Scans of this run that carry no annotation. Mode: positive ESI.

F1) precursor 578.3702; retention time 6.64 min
85.0655 : 49
133.0876 : 68
146.0326 : 64
163.0769 : 59
166.0877 : 55
175.1431 : 55
183.1176 : 71
199.0910 : 59
234.1327 : 60
236.1639 : 51
289.1552 : 52
300.8855 : 54
353.1938 : 54
383.1797 : 100
423.2644 : 52
567.3887 : 64
575.8384 : 62
576.3824 : 89

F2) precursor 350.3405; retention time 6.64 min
100.0786 : 29
109.0640 : 30
142.9344 : 19
151.0965 : 28
165.1254 : 23
181.0939 : 34
193.9388 : 30
210.1081 : 29
224.1232 : 34
239.2240 : 31
263.2386 : 26
280.9953 : 21
298.9807 : 15
322.3229 : 23
327.9064 : 19
350.3407 : 100

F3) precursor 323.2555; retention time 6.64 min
123.1173 : 83
160.1139 : 75
186.2257 : 97
226.9458 : 38
227.9776 : 75
265.0455 : 63
279.1680 : 100
280.9187 : 49
282.2336 : 35
289.0402 : 55
303.3053 : 68
306.2845 : 58
321.6698 : 25
323.2522 : 51

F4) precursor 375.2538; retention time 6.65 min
85.1096 : 36
145.1017 : 26
215.1283 : 29
263.2389 : 33
269.1054 : 29
289.1995 : 31
299.0327 : 26
312.2026 : 35
315.2278 : 26
333.2369 : 34
341.2575 : 29
343.1781 : 36
345.7583 : 35
346.9057 : 26
354.0321 : 30
359.2792 : 38
373.3361 : 32
375.2497 : 100

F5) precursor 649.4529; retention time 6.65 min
89.0571 : 17
131.1082 : 14
183.0613 : 12
221.0908 : 14
277.1483 : 16
317.7868 : 15
319.2279 : 15
328.6925 : 21
376.3280 : 18
428.1976 : 13
453.1665 : 15
457.2188 : 15
498.7655 : 13
611.1375 : 14
646.3779 : 13
647.4433 : 22
647.5161 : 16
649.4481 : 100

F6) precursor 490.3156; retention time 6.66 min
210.1142 : 43
255.1605 : 39
272.1679 : 57
286.0760 : 45
289.1522 : 35
298.1598 : 57
346.8242 : 60
356.2885 : 38
379.3512 : 52
385.2035 : 45
435.2641 : 48
451.2168 : 52
453.3824 : 54
454.2128 : 44
465.1631 : 44
466.2447 : 53
487.3705 : 100
488.3699 : 44

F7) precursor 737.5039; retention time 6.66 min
176.1159 : 27
247.1141 : 27
284.8092 : 23
325.1719 : 33
345.2223 : 33
353.1719 : 27
407.3303 : 30
413.1499 : 22
419.1790 : 27
419.2075 : 27
438.8357 : 29
450.8958 : 24
511.2754 : 34
605.8439 : 37
674.4155 : 27
704.6524 : 25
735.4397 : 47
737.4970 : 100

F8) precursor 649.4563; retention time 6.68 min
135.1009 : 56
168.0135 : 60
220.0012 : 56
321.2000 : 45
350.3053 : 89
383.1886 : 45
385.1845 : 49
419.1469 : 64
457.2194 : 57
480.2503 : 45
535.8167 : 46
547.9185 : 61
565.0712 : 43
579.1070 : 45
621.8046 : 42
627.0229 : 65
642.3197 : 49
647.4194 : 100

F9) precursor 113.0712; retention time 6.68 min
86.0601 : 27
87.0714 : 36
102.0965 : 31
113.0728 : 100

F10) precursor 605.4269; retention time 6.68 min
133.1063 : 9
191.1052 : 11
222.0681 : 10
226.9404 : 9
263.1295 : 8
276.1232 : 8
287.7744 : 8
329.1618 : 9
378.2137 : 10
390.1617 : 9
437.2794 : 11
466.8596 : 10
516.8090 : 9
574.8477 : 9
583.3862 : 9
602.3885 : 11
603.4070 : 15
605.4263 : 100

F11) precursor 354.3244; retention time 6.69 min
137.1289 : 53
142.9419 : 43
150.0987 : 78
161.1351 : 60
187.0958 : 100
194.1166 : 58
196.1196 : 89
226.7546 : 44
253.2867 : 46
271.1553 : 43
276.2950 : 67
288.9286 : 82
295.2790 : 56
331.3113 : 62
336.1737 : 44
338.8813 : 54
352.3075 : 50
354.3228 : 60

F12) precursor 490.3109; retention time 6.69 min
140.0674 : 29
142.9347 : 29
164.1000 : 45
229.1328 : 32
264.9814 : 24
297.2097 : 24
337.8825 : 30
352.2609 : 29
358.3190 : 23
379.1425 : 31
395.2064 : 24
437.1754 : 28
442.2175 : 26
469.1745 : 24
487.3019 : 35
487.3684 : 28
488.3615 : 32
490.3165 : 100

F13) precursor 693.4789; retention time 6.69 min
133.0948 : 26
173.0860 : 27
186.0471 : 35
256.9334 : 22
289.1762 : 23
310.1681 : 24
340.2447 : 23
383.1808 : 25
385.1962 : 26
401.2351 : 23
421.1690 : 22
481.2140 : 22
490.0586 : 22
545.2728 : 28
590.3290 : 28
653.3603 : 26
681.8381 : 27
693.4700 : 100

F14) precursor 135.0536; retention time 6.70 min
115.9684 : 14
117.9580 : 10
133.0810 : 14
135.0517 : 100

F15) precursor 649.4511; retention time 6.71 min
150.1034 : 24
206.7920 : 36
242.9270 : 25
272.9692 : 23
289.1997 : 27
308.2199 : 34
360.8154 : 24
409.2019 : 27
478.3297 : 36
482.8468 : 29
510.0732 : 26
553.4348 : 39
599.5894 : 29
627.0267 : 28
647.2280 : 39
647.3394 : 23
647.4912 : 25
649.4539 : 100

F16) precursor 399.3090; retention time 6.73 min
85.0233 : 30
112.9256 : 26
124.0902 : 44
163.1506 : 40
219.1047 : 36
273.1725 : 23
281.2461 : 27
308.6664 : 35
311.2933 : 54
311.3277 : 27
311.7173 : 34
312.2970 : 33
329.1862 : 23
346.1832 : 38
365.2977 : 25
383.1680 : 24
397.2637 : 25
399.3058 : 100

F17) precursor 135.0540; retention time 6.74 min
87.1045 : 10
96.9576 : 6
109.0390 : 8
110.8408 : 6
114.9231 : 8
119.0424 : 11
125.0157 : 6
135.0525 : 100

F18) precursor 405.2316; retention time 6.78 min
102.9340 : 13
114.0698 : 18
142.9344 : 20
218.9370 : 23
257.1719 : 16
281.2421 : 15
288.7799 : 14
299.2387 : 20
310.7630 : 17
325.2709 : 100
326.2740 : 34
326.3452 : 15
327.2757 : 14
342.0916 : 23
360.3313 : 17
385.3201 : 15
388.0147 : 15
403.3443 : 14

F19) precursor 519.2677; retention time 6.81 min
78.0040 : 2
183.1286 : 2
215.1837 : 2
232.1348 : 2
233.0690 : 2
271.0895 : 3
297.1853 : 2
300.8825 : 2
342.1215 : 2
390.1533 : 2
419.1529 : 2
421.1615 : 2
433.1547 : 12
434.1577 : 5
490.0007 : 2
490.2209 : 2
517.3722 : 33
519.2632 : 100

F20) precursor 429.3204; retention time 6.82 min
111.0400 : 7
172.9968 : 7
200.0381 : 9
217.9467 : 7
222.2190 : 7
226.9502 : 12
269.1380 : 8
274.0018 : 10
294.2405 : 7
297.2436 : 7
301.7179 : 10
311.2896 : 8
347.6544 : 7
383.1745 : 7
384.1737 : 9
386.2308 : 9
427.2115 : 42
429.3181 : 100

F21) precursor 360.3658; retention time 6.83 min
91.0558 : 100
167.1765 : 28
218.1464 : 34
232.0712 : 35
240.9285 : 20
247.0922 : 24
250.0775 : 27
268.3042 : 70
269.3045 : 66
270.7981 : 32
281.8365 : 21
282.2607 : 33
321.2423 : 24
339.1409 : 37
341.2134 : 24
343.7310 : 31
358.2884 : 27
358.3712 : 37

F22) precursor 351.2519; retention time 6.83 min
165.1128 : 15
177.8569 : 8
186.0442 : 18
194.1166 : 12
207.1724 : 10
215.0350 : 13
219.2169 : 9
235.1993 : 14
251.1290 : 14
267.1676 : 19
271.1484 : 12
284.1451 : 11
307.1696 : 11
323.3525 : 12
331.3100 : 11
333.1643 : 12
349.2842 : 12
351.2536 : 100

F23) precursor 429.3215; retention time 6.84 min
107.0834 : 4
129.0507 : 4
142.9487 : 6
154.0939 : 4
171.0247 : 4
258.1490 : 5
289.9574 : 4
299.2423 : 4
311.2957 : 4
321.2385 : 4
335.1601 : 7
385.2423 : 4
410.3729 : 5
421.1967 : 4
427.2110 : 17
427.2505 : 7
427.3129 : 5
429.3181 : 100

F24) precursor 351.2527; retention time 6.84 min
99.0448 : 38
113.0822 : 21
138.0524 : 23
177.1546 : 34
249.2225 : 21
253.2672 : 39
261.1872 : 30
301.1618 : 28
303.3228 : 21
321.9126 : 31
335.2548 : 7
348.7712 : 7
349.1762 : 19
349.2394 : 34
349.2654 : 22
351.2538 : 100

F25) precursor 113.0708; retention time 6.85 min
86.0611 : 100
110.0133 : 43
110.0509 : 8
113.0682 : 88

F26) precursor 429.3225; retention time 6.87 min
134.0877 : 13
148.9821 : 14
151.0925 : 16
217.0462 : 13
224.1532 : 11
226.9537 : 12
295.8667 : 12
324.1935 : 12
329.6811 : 11
330.6858 : 12
347.3086 : 11
348.3174 : 15
362.7861 : 12
382.3203 : 11
387.1811 : 12
399.7737 : 10
427.2164 : 20
429.3187 : 100

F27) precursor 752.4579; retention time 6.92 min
89.0588 : 17
397.2044 : 18
427.2179 : 21
437.2448 : 20
439.2100 : 18
483.1254 : 18
486.1202 : 22
512.3499 : 18
643.0489 : 34
655.3730 : 18
695.4004 : 21
698.7348 : 18
709.9300 : 18
722.1171 : 19
726.6940 : 22
736.2957 : 21
750.9226 : 18
752.4496 : 100

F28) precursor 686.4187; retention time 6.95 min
127.0699 : 51
265.1422 : 61
283.2572 : 66
283.2900 : 44
288.9180 : 41
324.2463 : 45
340.2469 : 45
365.1908 : 50
392.1977 : 41
461.1853 : 47
578.7381 : 52
611.3078 : 43
641.4100 : 44
665.1281 : 74
674.7958 : 52
682.7912 : 53
684.4240 : 49
686.4116 : 100

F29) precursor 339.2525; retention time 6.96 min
123.1172 : 37
126.0876 : 26
183.1039 : 5
233.9194 : 38
265.1293 : 18
273.1754 : 26
280.2620 : 29
283.1996 : 44
293.2036 : 30
296.8451 : 38
319.1879 : 29
335.1703 : 45
337.1066 : 11
337.1942 : 33
337.2474 : 57
339.2510 : 100

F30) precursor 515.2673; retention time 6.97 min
158.9656 : 36
170.1204 : 23
177.1172 : 25
195.0647 : 30
226.9604 : 29
250.2121 : 27
265.9655 : 27
300.2920 : 25
347.2452 : 27
379.2456 : 26
402.8366 : 25
424.3038 : 28
427.2033 : 38
435.3252 : 24
467.8424 : 33
474.8850 : 27
513.3553 : 32
515.2604 : 100

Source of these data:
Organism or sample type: Homo sapiens
Acquired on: maXis
Sample: method: C18 reverse phase, ESI positive, maXis; clinical group: healthy; extract: ethanol-water (1:1); material: hand skin swab
Project: Trace detection of skin molecules on objects Volunteers 1-11 MS/MS Data
Repository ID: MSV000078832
